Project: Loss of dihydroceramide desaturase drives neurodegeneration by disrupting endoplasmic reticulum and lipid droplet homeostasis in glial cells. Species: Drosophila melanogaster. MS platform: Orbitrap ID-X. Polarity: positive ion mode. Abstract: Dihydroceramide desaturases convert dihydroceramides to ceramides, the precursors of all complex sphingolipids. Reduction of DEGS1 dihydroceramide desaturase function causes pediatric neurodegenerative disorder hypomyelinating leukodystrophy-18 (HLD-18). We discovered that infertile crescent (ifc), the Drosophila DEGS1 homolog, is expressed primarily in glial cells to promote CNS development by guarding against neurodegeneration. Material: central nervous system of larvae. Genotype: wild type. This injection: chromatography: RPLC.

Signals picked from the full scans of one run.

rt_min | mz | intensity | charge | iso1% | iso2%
0.39 | 962.739 | 3.9e4 | - | - | -
0.39 | 1298.700 | 3.9e4 | - | - | -
0.41 | 465.904 | 6.8e4 | - | - | -
0.53 | 603.793 | 6.8e4 | - | - | -
0.53 | 406.855 | 4.4e4 | - | - | -
0.58 | 427.829 | 4.2e4 | - | - | -
0.62 | 566.846 | 1.3e5 | - | - | -
0.62 | 198.953 | 6.2e4 | - | - | -
0.66 | 418.881 | 1.5e5 | - | - | -
0.67 | 440.863 | 5.2e4 | - | - | -
0.67 | 242.917 | 5.2e4 | - | - | -
0.68 | 616.827 | 5.4e4 | - | - | -
1.10 | 610.810 | 6.0e4 | - | - | -
1.12 | 792.791 | 5.4e4 | - | - | -
1.14 | 594.845 | 1.5e5 | 1 | 5 | -
1.15 | 396.899 | 2.9e5 | - | - | -
1.15 | 528.899 | 2.1e5 | - | - | -
1.15 | 220.935 | 1.7e5 | - | - | -
1.15 | 757.775 | 5.6e4 | - | - | -
1.20 | 630.071 | 7.3e4 | 1 | 17 | -
1.20 | 960.016 | 3.9e4 | 1 | 24 | -
1.20 | 608.089 | 2.8e5 | 1 | 19 | -
1.20 | 784.053 | 9.2e4 | 1 | 23 | 7
1.20 | 806.035 | 5.6e4 | 1 | 20 | -
1.21 | 653.147 | 6.7e4 | 1 | 24 | -
1.22 | 405.010 | 7.5e4 | 1 | 13 | -
1.22 | 584.089 | 4.4e4 | 1 | 16 | -
1.23 | 529.385 | 1.9e5 | 1 | 29 | 7
1.23 | 385.343 | 8.9e4 | 1 | 21 | -
1.23 | 666.132 | 7.2e4 | 1 | 30 | -
1.23 | 315.204 | 6.2e4 | 2 | 32 | -
1.23 | 686.098 | 6.2e4 | 1 | 22 | -
1.23 | 1016.044 | 6.0e4 | 1 | 25 | -
1.23 | 862.062 | 5.0e4 | 1 | 27 | -
1.23 | 629.401 | 4.6e4 | - | - | -
1.24 | 840.080 | 1.5e5 | 1 | 24 | -
1.24 | 424.306 | 8.4e4 | 1 | 25 | -
1.24 | 462.967 | 8.4e4 | - | - | -
1.24 | 265.196 | 6.9e4 | 2 | 34 | -
1.24 | 448.915 | 6.1e4 | - | - | -
1.24 | 613.159 | 5.6e4 | 1 | 20 | -
1.24 | 529.309 | 4.0e4 | 2 | 60 | -
1.24 | 407.287 | 4.0e4 | 2 | 38 | -
1.25 | 221.170 | 2.8e5 | 2 | 26 | -
1.25 | 489.115 | 1.5e5 | 1 | 19 | -
1.25 | 437.001 | 7.5e4 | - | - | -
1.25 | 306.095 | 7.3e4 | - | - | -
1.25 | 612.965 | 7.0e4 | - | - | -
1.25 | 364.065 | 6.2e4 | - | - | -
1.25 | 634.947 | 5.8e4 | - | - | -
1.25 | 418.991 | 5.7e4 | - | - | -
1.25 | 324.059 | 5.5e4 | - | - | -
1.25 | 349.054 | 5.2e4 | - | - | -
1.25 | 284.053 | 4.3e4 | - | - | -
1.25 | 260.053 | 4.3e4 | - | - | -
1.25 | 225.016 | 4.0e4 | - | - | -
1.25 | 428.037 | 2.5e5 | 1 | 10 | -
1.25 | 447.068 | 7.1e4 | 1 | 18 | -
1.25 | 458.983 | 5.9e4 | - | - | -
1.25 | 283.166 | 4.3e4 | 2 | 34 | -
1.25 | 362.086 | 3.8e4 | - | - | -
1.26 | 424.755 | 1.5e5 | 2 | 40 | -
1.26 | 565.325 | 1.3e5 | 1 | 28 | -
1.26 | 362.759 | 1.1e5 | 2 | 44 | -
1.26 | 345.238 | 1.0e5 | 1 | 20 | -
1.26 | 406.785 | 7.1e4 | - | - | -
1.26 | 352.063 | 5.4e4 | - | - | -
1.26 | 239.225 | 4.9e4 | - | - | -
1.27 | 535.351 | 1.8e5 | 1 | 30 | 34
1.27 | 283.019 | 1.8e5 | 1 | 7 | -
1.27 | 455.348 | 7.7e4 | 1 | 28 | -
1.27 | 769.540 | 6.5e4 | - | - | -
1.27 | 804.513 | 5.6e4 | 1 | 46 | 30
1.27 | 480.965 | 3.9e4 | - | - | -
1.27 | 349.118 | 2.4e5 | - | - | -
1.27 | 250.191 | 2.3e5 | 2 | 24 | -
1.27 | 496.349 | 5.6e4 | 1 | 34 | -
1.27 | 322.212 | 5.0e4 | 2 | 34 | -
1.27 | 217.129 | 4.1e4 | - | - | -
1.27 | 456.793 | 3.9e4 | - | - | -
1.27 | 563.051 | 3.8e4 | - | - | -
1.28 | 382.866 | 3.0e5 | - | - | -
1.28 | 305.001 | 1.5e5 | - | - | -
1.28 | 502.824 | 1.3e5 | - | - | -
1.28 | 362.876 | 1.2e5 | - | - | -
1.28 | 340.894 | 8.9e4 | - | - | -
1.28 | 424.960 | 8.7e4 | - | - | -
1.28 | 605.023 | 8.7e4 | - | - | -
1.28 | 482.835 | 8.4e4 | - | - | -
1.28 | 524.806 | 8.1e4 | - | - | -
1.28 | 216.063 | 5.0e4 | - | - | -
1.28 | 336.944 | 4.6e4 | - | - | -
1.28 | 586.378 | 4.4e4 | - | - | -
1.28 | 460.853 | 4.1e4 | - | - | -
1.28 | 724.981 | 4.0e4 | - | - | -
1.28 | 450.019 | 4.0e4 | - | - | -
1.29 | 404.848 | 1.7e5 | - | - | -
1.29 | 276.217 | 1.4e5 | 1 | 18 | -
1.29 | 484.788 | 6.4e4 | - | - | -
1.29 | 230.186 | 4.0e4 | - | - | -
1.29 | 330.073 | 3.0e5 | 1 | 13 | 6
1.29 | 347.226 | 8.8e4 | - | - | -
1.29 | 462.806 | 7.0e4 | - | - | -
1.29 | 453.924 | 5.8e4 | - | - | -
1.29 | 216.985 | 5.8e4 | - | - | -
1.29 | 370.052 | 5.4e4 | - | - | -
1.29 | 390.249 | 4.7e4 | - | - | -
1.29 | 392.034 | 4.6e4 | - | - | -
1.29 | 542.747 | 4.1e4 | - | - | -
1.29 | 203.177 | 4.0e4 | - | - | -
1.30 | 262.907 | 2.6e5 | - | - | -
1.30 | 352.055 | 2.0e5 | - | - | -
1.30 | 402.803 | 8.6e4 | - | - | -
1.30 | 238.045 | 7.9e4 | - | - | -
1.30 | 247.210 | 6.6e4 | - | - | -
1.30 | 458.765 | 6.2e4 | - | - | -
1.30 | 244.896 | 4.6e4 | - | - | -
1.30 | 755.668 | 3.8e4 | - | - | -
1.30 | 319.949 | 3.8e4 | - | - | -
1.31 | 460.762 | 5.8e4 | - | - | -
1.31 | 266.878 | 5.5e4 | - | - | -
1.31 | 762.621 | 4.7e4 | - | - | -
1.31 | 628.599 | 5.8e4 | - | - | -
1.32 | 516.676 | 3.2e5 | - | - | -
1.32 | 432.694 | 3.1e5 | - | - | -
1.32 | 284.889 | 3.0e5 | - | - | -
1.32 | 454.723 | 2.9e5 | - | - | -
1.32 | 572.637 | 2.9e5 | - | - | -
1.32 | 490.652 | 2.7e5 | - | - | -
1.32 | 574.634 | 2.6e5 | - | - | -
1.32 | 488.655 | 2.5e5 | - | - | -
1.32 | 224.886 | 2.4e5 | - | - | -
1.32 | 314.779 | 2.3e5 | - | - | -
1.32 | 342.847 | 2.3e5 | - | - | -
1.32 | 306.871 | 2.2e5 | - | - | -
1.32 | 512.682 | 2.1e5 | - | - | -
1.32 | 632.593 | 2.1e5 | - | - | -
1.32 | 480.747 | 2.1e5 | - | - | -
1.32 | 333.965 | 2.0e5 | - | - | -
1.32 | 538.981 | 2.0e5 | - | - | -
1.32 | 241.155 | 2.0e5 | - | - | -
1.32 | 372.738 | 1.9e5 | - | - | -
1.32 | 482.744 | 1.9e5 | - | - | -
1.32 | 540.978 | 1.9e5 | - | - | -
1.32 | 424.785 | 1.8e5 | - | - | -
1.32 | 630.596 | 1.8e5 | - | - | -
1.32 | 374.735 | 1.8e5 | - | - | -
1.32 | 434.691 | 1.7e5 | - | - | -
1.32 | 492.649 | 1.6e5 | - | - | -
1.32 | 316.776 | 1.6e5 | - | - | -
1.32 | 690.552 | 1.6e5 | - | - | -
1.32 | 548.611 | 1.6e5 | - | - | -
1.32 | 355.947 | 1.5e5 | - | - | -
1.32 | 576.631 | 1.4e5 | - | - | -
1.32 | 322.811 | 1.4e5 | - | - | -
1.32 | 634.590 | 1.4e5 | - | - | -
1.32 | 312.782 | 1.4e5 | - | - | -
1.32 | 540.702 | 1.4e5 | - | - | -
1.32 | 342.800 | 1.3e5 | - | - | -
1.32 | 428.699 | 1.3e5 | - | - | -
1.32 | 538.705 | 1.3e5 | - | - | -
1.32 | 608.566 | 1.3e5 | - | - | -
1.32 | 518.673 | 1.3e5 | - | - | -
1.32 | 400.806 | 1.3e5 | - | - | -
1.32 | 570.640 | 1.3e5 | - | - | -
1.32 | 460.714 | 1.2e5 | - | - | -
1.32 | 413.906 | 1.2e5 | - | - | -
1.32 | 598.661 | 1.2e5 | - | - | -
1.32 | 550.608 | 1.2e5 | - | - | -
1.32 | 300.876 | 1.2e5 | - | - | -
1.32 | 447.838 | 1.2e5 | - | - | -
1.32 | 370.741 | 1.2e5 | - | - | -
1.32 | 606.569 | 1.2e5 | - | - | -
1.32 | 604.572 | 1.1e5 | - | - | -
1.32 | 782.442 | 1.1e5 | - | - | -
1.32 | 656.619 | 1.1e5 | - | - | -
1.32 | 543.023 | 1.1e5 | - | - | -
1.32 | 656.895 | 1.1e5 | - | - | -
1.32 | 600.981 | 1.0e5 | - | - | -
1.32 | 692.549 | 1.0e5 | - | - | -
1.32 | 546.614 | 1.0e5 | - | - | -
1.32 | 360.788 | 1.0e5 | - | - | -
1.32 | 688.554 | 9.9e4 | - | - | -
1.32 | 486.658 | 9.7e4 | - | - | -
1.32 | 329.923 | 9.7e4 | - | - | -
1.32 | 438.728 | 9.4e4 | - | - | -
1.32 | 780.445 | 9.1e4 | - | - | -
1.32 | 596.664 | 9.1e4 | - | - | -
1.32 | 311.983 | 8.9e4 | - | - | -
1.32 | 542.699 | 8.6e4 | - | - | -
1.32 | 784.439 | 8.5e4 | - | - | -
1.32 | 445.841 | 8.2e4 | - | - | -
1.32 | 478.702 | 8.2e4 | - | - | -
1.32 | 622.963 | 7.9e4 | - | - | -
1.32 | 420.743 | 7.8e4 | - | - | -
1.32 | 748.510 | 7.8e4 | - | - | -
1.32 | 391.780 | 7.8e4 | - | - | -
1.32 | 600.658 | 7.3e4 | - | - | -
1.32 | 842.445 | 7.2e4 | - | - | -
1.32 | 844.442 | 7.2e4 | - | - | -
1.32 | 658.893 | 7.0e4 | - | - | -
1.32 | 716.575 | 6.9e4 | - | - | -
1.32 | 602.978 | 6.8e4 | - | - | -
1.32 | 320.865 | 6.8e4 | - | - | -
1.32 | 658.616 | 6.8e4 | - | - | -
1.32 | 664.528 | 6.7e4 | - | - | -
1.32 | 505.796 | 6.5e4 | - | - | -
1.32 | 502.678 | 6.5e4 | - | - | -
1.32 | 654.898 | 6.4e4 | - | - | -
1.32 | 483.020 | 6.3e4 | - | - | -
1.32 | 436.688 | 6.2e4 | - | - | -
1.32 | 284.841 | 6.2e4 | - | - | -
1.32 | 786.436 | 6.2e4 | - | - | -
1.32 | 376.732 | 6.0e4 | - | - | -
1.32 | 750.507 | 5.8e4 | - | - | -
1.32 | 864.427 | 5.7e4 | - | - | -
1.32 | 576.679 | 5.7e4 | - | - | -
1.32 | 610.564 | 5.7e4 | - | - | -
1.32 | 694.546 | 5.6e4 | - | - | -
1.32 | 636.587 | 5.4e4 | - | - | -
1.32 | 202.175 | 5.3e4 | - | - | -
1.32 | 442.816 | 5.3e4 | - | - | -
1.32 | 431.996 | 5.1e4 | - | - | -
1.32 | 391.924 | 5.0e4 | - | - | -
1.32 | 589.779 | 4.9e4 | - | - | -
1.32 | 682.919 | 4.7e4 | - | - | -
1.32 | 331.921 | 4.7e4 | - | - | -
1.32 | 518.720 | 4.6e4 | - | - | -
1.32 | 358.834 | 4.1e4 | - | - | -
1.33 | 208.891 | 3.2e5 | - | - | -
1.33 | 242.917 | 3.1e5 | - | - | -
1.33 | 364.829 | 2.9e5 | - | - | -
1.33 | 304.826 | 2.9e5 | - | - | -
1.33 | 220.019 | 2.9e5 | - | - | -
1.33 | 390.799 | 2.8e5 | - | - | -
1.33 | 422.788 | 2.7e5 | - | - | -
1.33 | 400.758 | 2.6e5 | - | - | -
1.33 | 518.742 | 2.6e5 | - | - | -
1.33 | 288.860 | 2.6e5 | - | - | -
1.33 | 332.840 | 2.5e5 | - | - | -
1.33 | 433.093 | 2.4e5 | - | - | -
1.33 | 264.899 | 2.3e5 | - | - | -
1.33 | 586.729 | 2.2e5 | - | - | -
1.33 | 450.754 | 2.1e5 | - | - | -
1.33 | 440.725 | 2.1e5 | - | - | -
1.33 | 334.837 | 2.1e5 | - | - | -
1.33 | 374.037 | 2.1e5 | - | - | -
1.33 | 394.793 | 2.0e5 | - | - | -
1.33 | 458.786 | 2.0e5 | - | - | -
1.33 | 516.744 | 2.0e5 | - | - | -
1.33 | 258.818 | 1.8e5 | - | - | -
1.33 | 576.700 | 1.8e5 | - | - | -
1.33 | 520.739 | 1.8e5 | - | - | -
1.33 | 382.767 | 1.7e5 | - | - | -
1.33 | 266.850 | 1.7e5 | - | - | -
1.33 | 442.722 | 1.7e5 | - | - | -
1.33 | 452.751 | 1.7e5 | - | - | -
1.33 | 324.808 | 1.6e5 | - | - | -
1.33 | 530.767 | 1.6e5 | - | - | -
1.33 | 510.710 | 1.6e5 | - | - | -
1.33 | 498.684 | 1.6e5 | - | - | -
1.33 | 466.749 | 1.5e5 | - | - | -
1.33 | 264.852 | 1.5e5 | - | - | -
1.33 | 462.780 | 1.5e5 | - | - | -
1.33 | 578.697 | 1.5e5 | - | - | -
1.33 | 559.039 | 1.5e5 | - | - | -
1.33 | 584.732 | 1.4e5 | - | - | -
1.33 | 273.962 | 1.4e5 | - | - | -
1.33 | 299.960 | 1.3e5 | - | - | -
1.33 | 448.757 | 1.3e5 | - | - | -
1.33 | 258.170 | 1.3e5 | - | - | -
1.33 | 508.713 | 1.3e5 | - | - | -
1.33 | 380.770 | 1.3e5 | - | - | -
1.33 | 260.027 | 1.3e5 | - | - | -
1.33 | 500.681 | 1.3e5 | - | - | -
1.33 | 384.764 | 1.3e5 | - | - | -
1.33 | 549.010 | 1.3e5 | - | - | -
1.33 | 406.793 | 1.2e5 | - | - | -
1.33 | 464.752 | 1.2e5 | - | - | -
1.33 | 644.688 | 1.2e5 | - | - | -
1.33 | 566.671 | 1.1e5 | - | - | -
1.33 | 408.790 | 1.1e5 | - | - | -
1.33 | 476.778 | 1.1e5 | - | - | -
1.33 | 524.708 | 1.1e5 | - | - | -
1.33 | 702.646 | 1.1e5 | - | - | -
1.33 | 362.785 | 1.0e5 | - | - | -
1.33 | 646.685 | 1.0e5 | - | - | -
1.33 | 636.656 | 9.5e4 | - | - | -
1.33 | 558.640 | 9.4e4 | - | - | -
1.33 | 481.023 | 9.1e4 | - | - | -
1.33 | 322.858 | 8.9e4 | - | - | -
1.33 | 488.731 | 8.9e4 | - | - | -
1.33 | 634.659 | 8.6e4 | - | - | -
1.33 | 326.805 | 8.6e4 | - | - | -
1.33 | 366.826 | 8.2e4 | - | - | -
1.33 | 506.716 | 8.2e4 | 3 | 89 | -
1.33 | 548.687 | 8.1e4 | - | - | -
1.33 | 627.026 | 8.0e4 | - | - | -
1.33 | 471.864 | 7.7e4 | - | - | -
1.33 | 565.005 | 7.7e4 | - | - | -
1.33 | 551.007 | 7.5e4 | - | - | -
1.33 | 430.772 | 7.5e4 | - | - | -
1.33 | 546.689 | 7.5e4 | - | - | -
1.33 | 484.741 | 7.4e4 | - | - | -
1.33 | 444.719 | 7.3e4 | - | - | -
1.33 | 361.960 | 7.3e4 | - | - | -
1.33 | 556.643 | 7.2e4 | - | - | -
1.33 | 344.844 | 7.1e4 | - | - | -
1.33 | 217.199 | 7.1e4 | - | - | -
1.33 | 642.690 | 7.1e4 | - | - | -
1.33 | 372.814 | 7.0e4 | - | - | -
1.33 | 257.949 | 6.8e4 | - | - | -
1.33 | 522.711 | 6.6e4 | - | - | -
1.33 | 529.823 | 6.5e4 | - | - | -
1.33 | 480.699 | 6.5e4 | - | - | -
1.33 | 486.734 | 6.5e4 | - | - | -
1.33 | 224.906 | 6.5e4 | - | - | -
1.33 | 570.666 | 6.5e4 | - | - | -
1.33 | 320.933 | 6.4e4 | - | - | -
1.33 | 626.627 | 6.4e4 | - | - | -
1.33 | 449.835 | 6.3e4 | - | - | -
1.33 | 380.816 | 6.3e4 | - | - | -
1.33 | 342.915 | 6.3e4 | - | - | -
1.33 | 198.862 | 6.3e4 | - | - | -
1.33 | 526.705 | 6.2e4 | - | - | -
1.33 | 616.997 | 5.9e4 | - | - | -
1.33 | 468.746 | 5.7e4 | - | - | -
1.33 | 512.707 | 5.6e4 | - | - | -
1.33 | 455.869 | 5.6e4 | - | - | -
1.33 | 301.957 | 5.5e4 | - | - | -
1.33 | 389.879 | 5.4e4 | - | - | -
1.33 | 513.033 | 5.2e4 | - | - | -
1.33 | 418.746 | 5.2e4 | - | - | -
1.33 | 532.739 | 4.8e4 | - | - | -
1.33 | 507.794 | 4.8e4 | - | - | -
1.33 | 582.666 | 4.8e4 | - | - | -
1.33 | 580.694 | 4.6e4 | - | - | -
1.33 | 642.622 | 4.6e4 | - | - | -
1.33 | 476.705 | 4.6e4 | - | - | -
1.33 | 457.866 | 4.5e4 | - | - | -
1.33 | 306.823 | 4.5e4 | - | - | -
1.33 | 383.942 | 4.5e4 | - | - | -
1.33 | 640.625 | 4.5e4 | - | - | -
1.33 | 458.832 | 4.4e4 | - | - | -
1.33 | 778.665 | 4.4e4 | - | - | -
1.33 | 666.924 | 4.3e4 | - | - | -
1.33 | 561.036 | 4.0e4 | - | - | -
1.33 | 565.752 | 3.9e4 | - | - | -
1.33 | 491.051 | 3.8e4 | - | - | -
1.33 | 526.773 | 2.5e5 | - | - | -
1.33 | 404.821 | 2.1e5 | - | - | -
1.33 | 416.822 | 1.5e5 | - | - | -
1.33 | 588.726 | 1.4e5 | - | - | -
1.33 | 722.704 | 1.3e5 | - | - | -
1.33 | 556.718 | 1.3e5 | - | - | -
1.33 | 472.809 | 1.2e5 | - | - | -
1.33 | 656.714 | 1.1e5 | - | - | -
1.33 | 712.675 | 1.1e5 | - | - | -
1.33 | 496.763 | 1.0e5 | - | - | -
1.33 | 652.719 | 9.0e4 | - | - | -
1.33 | 724.701 | 8.9e4 | - | - | -
1.33 | 720.707 | 8.0e4 | - | - | -
1.33 | 552.797 | 6.8e4 | - | - | -
1.33 | 544.693 | 6.5e4 | - | - | -
1.33 | 336.834 | 5.8e4 | - | - | -
1.33 | 660.682 | 5.0e4 | - | - | -
1.35 | 475.927 | 6.7e4 | - | - | -
1.35 | 465.898 | 5.9e4 | - | - | -
1.35 | 485.956 | 5.6e4 | - | - | -
1.35 | 695.014 | 5.5e4 | - | - | -
1.35 | 770.709 | 5.2e4 | - | - | -
1.35 | 346.863 | 4.3e4 | - | - | -
1.35 | 435.935 | 4.1e4 | - | - | -
1.35 | 232.917 | 2.8e5 | - | - | -
1.35 | 300.905 | 2.4e5 | - | - | -
1.35 | 294.939 | 2.4e5 | - | - | -
1.35 | 246.868 | 2.3e5 | - | - | -
1.35 | 281.994 | 2.0e5 | - | - | -
1.35 | 290.876 | 1.9e5 | - | - | -
1.35 | 662.748 | 1.9e5 | - | - | -
1.35 | 426.851 | 1.7e5 | - | - | -
1.35 | 226.045 | 1.6e5 | - | - | -
1.35 | 564.750 | 1.5e5 | - | - | -
1.35 | 390.874 | 1.5e5 | - | - | -
1.35 | 207.972 | 1.5e5 | - | - | -
1.35 | 494.838 | 1.4e5 | - | - | -
1.35 | 214.990 | 1.4e5 | - | - | -
1.35 | 436.880 | 1.3e5 | - | - | -
1.35 | 576.776 | 1.2e5 | - | - | -
1.35 | 569.068 | 1.1e5 | - | - | -
1.35 | 608.784 | 1.0e5 | - | - | -
1.35 | 418.819 | 9.8e4 | - | - | -
1.35 | 355.058 | 9.4e4 | - | - | -
1.35 | 285.989 | 8.9e4 | - | - | -
1.35 | 676.771 | 8.9e4 | - | - | -
1.35 | 440.801 | 8.8e4 | - | - | -
1.35 | 876.739 | 7.9e4 | - | - | -
1.35 | 374.858 | 7.7e4 | - | - | -
1.35 | 637.055 | 7.0e4 | - | - | -
1.35 | 644.764 | 6.6e4 | - | - | -
